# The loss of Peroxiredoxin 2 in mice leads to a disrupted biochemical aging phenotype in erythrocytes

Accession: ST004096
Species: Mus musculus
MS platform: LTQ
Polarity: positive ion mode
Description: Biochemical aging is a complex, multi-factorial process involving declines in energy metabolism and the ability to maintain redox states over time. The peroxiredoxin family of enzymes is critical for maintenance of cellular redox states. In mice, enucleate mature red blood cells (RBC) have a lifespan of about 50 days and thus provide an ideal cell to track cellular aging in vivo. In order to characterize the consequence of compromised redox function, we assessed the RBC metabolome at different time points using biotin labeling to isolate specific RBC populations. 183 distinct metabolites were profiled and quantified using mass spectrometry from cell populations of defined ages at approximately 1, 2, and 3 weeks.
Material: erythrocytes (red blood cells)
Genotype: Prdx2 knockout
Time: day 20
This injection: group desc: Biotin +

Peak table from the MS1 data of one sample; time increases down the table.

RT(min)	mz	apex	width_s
5.31	693.1	1.7e4	3
5.31	882.1	1.6e4	4
5.31	895.9	9.6e3	2
5.32	464.2	4.4e4	8
5.32	730.3	3.0e4	5
5.32	293.2	2.9e4	13
5.32	744.0	2.3e4	2
5.32	170.2	2.3e4	18
5.32	374.2	2.1e4	15
5.32	764.1	1.9e4	4
5.32	527.1	1.7e4	3
5.32	785.3	1.6e4	3
5.33	372.2	4.4e4	4
5.33	186.2	4.2e4	10
5.33	453.3	3.1e4	7
5.33	532.3	2.2e4	6
5.33	604.4	1.9e4	2
5.33	589.5	1.7e4	2
5.34	378.2	3.6e4	5
5.34	791.5	3.1e4	7
5.34	533.4	2.7e4	19
5.34	220.1	2.6e4	8
5.34	673.0	2.5e4	7
5.34	863.8	2.4e4	3
5.34	231.1	2.3e4	7
5.34	617.6	1.9e4	7
5.34	434.3	5.3e4	11
5.34	244.1	5.0e4	7
5.34	405.4	3.8e4	7
5.34	510.1	3.5e4	7
5.34	352.2	2.9e4	4
5.34	511.3	2.8e4	5
5.34	544.2	2.7e4	9
5.34	808.3	2.6e4	6
5.34	741.1	2.6e4	6
5.34	721.2	2.6e4	4
5.34	836.8	2.4e4	4
5.34	687.0	2.0e4	6
5.34	508.4	1.7e4	2
5.34	494.2	1.4e4	3
5.34	536.5	1.2e4	3
5.35	234.1	6.0e4	6
5.35	401.4	5.5e4	21
5.35	289.3	5.2e4	4
5.35	505.4	3.4e4	3
5.35	759.5	2.8e4	5
5.35	506.3	2.7e4	3
5.35	500.1	2.6e4	4
5.35	225.2	2.5e4	20
5.35	823.6	2.3e4	4
5.35	737.2	2.0e4	4
5.35	558.4	2.0e4	9
5.35	849.5	1.7e4	2
5.36	455.1	4.1e4	22
5.36	388.2	3.4e4	4
5.36	461.4	3.4e4	2
5.36	358.1	3.1e4	4
5.36	734.7	3.1e4	2
5.36	349.2	3.1e4	11
5.36	572.0	3.1e4	3
5.36	448.2	3.0e4	4
5.36	743.5	2.4e4	10
5.36	513.2	2.4e4	9
5.36	666.8	2.3e4	2
5.36	192.2	1.9e4	6
5.36	517.2	1.8e4	5
5.36	588.0	1.8e4	4
5.36	540.4	1.4e4	4
5.36	105.1	1.0e4	4
5.36	521.8	4.3e4	5
5.36	462.8	3.6e4	2
5.36	298.3	2.8e4	19
5.36	296.2	2.8e4	5
5.36	683.5	2.4e4	2
5.36	689.6	2.4e4	6
5.36	797.6	2.1e4	3
5.36	679.2	2.0e4	5
5.36	191.2	1.9e4	14
5.36	652.4	1.7e4	2
5.37	387.3	5.8e4	8
5.37	258.1	4.3e4	7
5.37	476.3	3.7e4	4
5.37	780.5	3.4e4	9
5.37	498.1	3.3e4	5
5.37	802.8	2.8e4	5
5.37	462.1	2.4e4	6
5.37	911.6	1.8e4	6
5.37	639.7	1.3e4	5
5.38	166.1	4.9e4	24
5.38	412.6	4.4e4	2
5.38	465.0	3.6e4	11
5.38	688.4	2.5e4	6
5.38	777.4	2.5e4	4
5.38	179.2	2.3e4	13
5.38	871.4	1.4e4	3
5.38	811.3	6.3e4	13
5.38	303.4	5.4e4	3
5.38	287.1	5.0e4	2
5.38	317.2	3.9e4	13
5.38	449.3	3.9e4	5
5.38	816.9	3.9e4	3
5.38	640.8	3.3e4	4
5.38	488.2	3.2e4	5
5.38	416.2	2.8e4	12
5.38	537.4	2.5e4	4
5.38	577.4	2.1e4	2
5.38	546.7	1.9e4	4
5.38	600.3	1.6e4	13
5.39	488.7	5.5e4	5
5.39	814.4	4.9e4	5
5.39	840.3	4.4e4	4
5.39	484.2	4.3e4	4
5.39	815.5	4.2e4	4
5.39	832.0	3.8e4	3
5.39	852.6	3.5e4	4
5.39	765.1	3.2e4	2
5.39	406.5	3.0e4	5
5.39	723.1	1.8e4	3
5.39	682.6	1.6e4	5
5.39	615.3	1.2e4	2
5.40	214.3	5.3e4	1
5.40	491.3	5.3e4	3
5.40	264.1	4.1e4	3
5.40	496.1	3.1e4	6
5.40	846.4	2.9e4	9
5.40	797.2	2.0e4	7
5.40	507.8	1.8e4	2
5.40	875.8	1.6e4	3
5.40	559.3	1.3e4	3
5.40	928.2	1.3e4	2
5.40	720.4	5.9e4	4
5.40	746.8	4.3e4	3
5.40	406.1	3.4e4	12
5.40	402.3	3.1e4	18
5.40	269.2	2.9e4	10
5.40	872.4	2.9e4	6
5.40	775.5	2.5e4	12
5.40	552.7	2.4e4	3
5.40	864.3	2.4e4	4
5.40	760.5	2.2e4	7
5.40	706.6	2.1e4	4
5.40	737.5	1.9e4	4
5.40	732.1	1.4e4	2
5.41	447.2	5.0e4	12
5.41	808.7	4.9e4	4
5.41	830.2	4.7e4	3
5.41	790.5	4.7e4	10
5.41	843.6	4.3e4	3
5.41	495.6	4.3e4	5
5.41	347.3	4.2e4	3
5.41	393.2	3.9e4	8
5.41	461.3	3.9e4	4
5.41	837.2	3.8e4	4
5.41	456.2	3.7e4	13
5.41	821.9	3.7e4	4
5.41	798.4	3.5e4	4
5.41	623.4	3.4e4	7
5.41	664.0	3.3e4	7
5.41	561.5	3.2e4	8
5.41	742.4	3.2e4	10
5.41	471.3	3.1e4	5
5.41	680.0	2.8e4	4
5.41	523.2	2.8e4	3
5.41	691.7	2.6e4	4
5.41	845.6	2.6e4	4
5.41	841.8	2.1e4	6
5.41	162.2	2.0e4	3
5.41	621.6	1.9e4	11
5.41	620.3	1.7e4	7
5.41	889.1	1.6e4	3
5.41	539.5	1.4e4	3
5.41	657.8	1.2e4	4
5.42	392.1	6.1e4	10
5.42	316.1	5.4e4	9
5.42	299.3	5.0e4	9
5.42	520.2	4.6e4	6
5.42	212.1	3.3e4	9
5.42	268.2	2.7e4	13
5.42	741.4	2.4e4	3
5.42	612.5	2.3e4	3
5.42	733.0	2.2e4	3
5.42	517.5	1.9e4	3
5.42	586.2	1.6e4	4
5.42	515.4	1.4e4	2
5.42	137.1	1.3e4	6
5.42	896.0	9.2e3	2
5.42	410.4	5.0e4	11
5.42	548.4	3.7e4	4
5.42	490.2	3.5e4	6
5.42	695.9	3.4e4	2
5.42	522.0	3.2e4	6
5.42	650.5	2.5e4	3
5.42	312.3	2.3e4	13
5.42	873.4	2.2e4	6
5.42	860.4	2.0e4	3
5.42	675.2	1.8e4	4
5.43	263.2	5.9e4	2
5.43	467.4	4.9e4	3
5.43	302.1	4.7e4	6
5.43	525.4	3.4e4	5
5.43	421.2	3.1e4	6
5.43	711.4	3.0e4	14
5.43	482.6	2.4e4	3
5.43	853.4	2.0e4	7
5.44	801.6	6.0e4	2
5.44	826.2	5.7e4	2
5.44	753.3	4.4e4	5
5.44	424.1	3.9e4	6
5.44	822.5	3.4e4	2
5.44	425.3	3.0e4	7
5.44	568.8	2.4e4	3
5.44	820.5	2.3e4	9
5.44	219.2	1.8e4	7
5.44	306.4	6.0e4	2
5.44	422.0	5.8e4	2
5.44	774.5	5.5e4	8
5.44	524.4	5.4e4	3
5.44	776.5	4.5e4	6
5.44	462.4	4.1e4	4
5.44	781.9	4.0e4	2
5.44	854.5	4.0e4	6
5.44	858.4	3.6e4	3
5.44	160.3	3.2e4	7
5.44	451.1	3.1e4	11
5.44	647.4	3.1e4	4
5.44	816.5	3.0e4	7
5.44	704.4	2.8e4	4
5.44	100.2	2.7e4	12
5.44	859.7	2.6e4	3
5.44	538.0	2.6e4	3
5.44	537.1	2.5e4	4
5.44	178.1	2.4e4	7
5.44	701.0	2.4e4	2
5.44	642.6	2.3e4	5
5.44	734.4	2.2e4	5
5.44	350.2	2.1e4	12
5.44	868.4	2.1e4	3
5.44	575.9	1.9e4	3
5.44	851.7	1.6e4	6
5.44	673.9	1.6e4	2
5.44	655.3	1.5e4	3
5.44	914.2	1.3e4	4
5.45	478.1	5.7e4	7
5.45	771.5	4.7e4	4
5.45	795.5	4.5e4	7
5.45	549.3	4.5e4	3
5.45	727.5	4.5e4	2
5.45	452.1	3.5e4	10
5.45	898.4	3.4e4	2
5.45	322.6	3.3e4	2
5.45	542.3	3.0e4	3
5.45	888.1	2.8e4	9
5.45	521.4	2.7e4	8
5.45	228.2	2.7e4	5
5.45	535.8	2.5e4	4
5.45	638.1	2.1e4	7
5.45	915.2	1.6e4	4
5.45	522.7	1.5e4	3
5.45	594.4	1.5e4	4
5.46	766.4	6.0e4	6
5.46	379.2	5.2e4	4
5.46	767.4	5.1e4	4
5.46	124.1	3.2e4	22
5.46	683.6	3.0e4	5
5.46	528.4	2.6e4	7
5.46	713.3	2.6e4	9
5.46	506.2	2.2e4	5
5.46	192.1	1.9e4	6
5.46	236.1	1.3e4	2
5.46	752.3	5.8e4	8
5.46	551.5	5.8e4	3
5.46	382.2	5.6e4	2
5.46	595.6	5.2e4	2
5.46	639.5	4.7e4	2
5.46	283.2	4.5e4	4
5.46	499.3	4.1e4	2
5.46	528.1	3.6e4	8
5.46	596.5	3.3e4	3
5.46	672.7	3.3e4	3
5.46	457.4	3.2e4	4
5.46	876.5	3.1e4	11
5.46	740.1	2.7e4	7
5.46	861.5	2.0e4	5
5.46	901.6	1.8e4	3
5.46	818.5	1.6e4	3
5.46	572.4	1.4e4	3
5.46	252.3	1.2e4	3
5.47	746.5	6.1e4	5
5.47	397.2	5.9e4	13
5.47	408.3	4.8e4	9
5.47	717.6	4.1e4	3
5.47	759.2	3.1e4	4
5.47	716.5	3.0e4	4
5.47	485.3	2.9e4	5
5.47	719.6	2.7e4	2
5.47	889.1	2.4e4	4
5.47	404.2	2.2e4	5
5.47	799.4	2.1e4	5
5.47	260.1	1.7e4	2
5.47	569.4	1.6e4	6
5.47	715.3	1.5e4	4
5.47	564.4	1.3e4	7
5.48	371.3	5.7e4	2
5.48	811.8	4.6e4	3
5.48	777.6	3.9e4	5
5.48	320.2	3.7e4	5
5.48	740.7	3.5e4	2
5.48	510.4	3.4e4	2
5.48	717.1	3.0e4	6
5.48	628.0	2.9e4	2
5.48	712.6	2.8e4	2
5.48	133.1	2.8e4	18
5.48	444.4	2.8e4	5
5.48	240.2	2.6e4	20
5.48	284.2	2.4e4	10
5.48	282.2	2.1e4	15
5.48	600.5	1.8e4	4
5.48	644.7	1.7e4	3
5.48	191.2	1.4e4	7
5.48	578.4	5.7e4	2
5.48	833.5	5.7e4	6
5.48	327.2	4.2e4	7
5.48	369.3	3.1e4	5
5.48	817.6	3.1e4	4
5.48	483.4	3.0e4	5
5.48	403.3	3.0e4	11
5.48	667.3	3.0e4	5
5.48	475.4	2.9e4	13
5.48	993.0	2.2e4	3
5.48	535.4	2.2e4	3
5.48	892.5	2.1e4	5
5.48	438.5	1.5e4	6
5.48	593.4	1.3e4	5
5.49	321.3	5.2e4	5
5.49	742.4	4.3e4	4
5.49	336.4	3.7e4	11
5.49	343.2	3.6e4	13
5.49	872.4	2.5e4	3
5.49	984.9	2.5e4	3
5.49	741.3	2.2e4	7
5.49	787.4	2.2e4	2
5.49	190.2	2.1e4	7
5.49	864.1	2.1e4	3
5.49	866.9	1.8e4	10
5.49	148.2	1.7e4	6
5.50	877.8	2.7e4	4
5.50	158.2	1.8e4	8
5.50	886.6	1.6e4	4
5.50	645.8	1.5e4	3
5.50	862.5	1.5e4	3
5.50	137.2	1.2e4	6
5.50	265.3	1.0e4	6
5.51	764.1	6.0e4	4
5.51	607.2	5.6e4	3
5.51	648.3	4.3e4	8
5.51	622.3	3.8e4	10
5.51	754.5	3.5e4	8
5.51	453.3	3.4e4	7
5.51	341.3	2.8e4	16
5.51	491.3	2.7e4	5
5.51	446.8	2.7e4	3
5.51	610.0	2.6e4	5
5.51	291.2	2.2e4	3
5.51	486.3	2.1e4	18
5.51	683.1	2.0e4	5
5.51	574.1	2.0e4	4
5.51	374.2	1.6e4	4
5.51	477.6	5.3e4	3
5.51	425.3	4.9e4	2
5.51	796.8	2.8e4	4
5.51	519.4	2.4e4	5
5.51	759.6	1.8e4	7
5.51	905.8	1.8e4	3
5.51	340.3	1.8e4	11
5.51	276.1	1.5e4	3
5.51	221.1	1.3e4	5
5.52	694.2	5.4e4	3
5.52	708.3	5.0e4	3
5.52	427.5	4.2e4	3
5.52	365.5	3.7e4	2
5.52	790.7	2.9e4	3
5.52	325.3	2.6e4	5
5.52	728.3	2.1e4	3
5.52	296.2	2.0e4	6
5.52	878.7	1.9e4	5
5.52	689.4	1.9e4	3
5.52	668.6	1.7e4	4
5.52	128.4	1.5e4	4
5.52	515.5	1.5e4	3
5.52	153.2	1.5e4	4
5.53	231.2	2.4e4	6
5.53	143.1	2.2e4	5
5.53	649.5	2.0e4	5
5.53	688.4	2.0e4	4
5.53	747.7	1.9e4	3
5.53	730.2	1.8e4	6
5.53	134.2	1.5e4	18
5.53	522.3	1.5e4	4
5.53	803.5	1.4e4	4
5.53	115.1	9.7e3	4
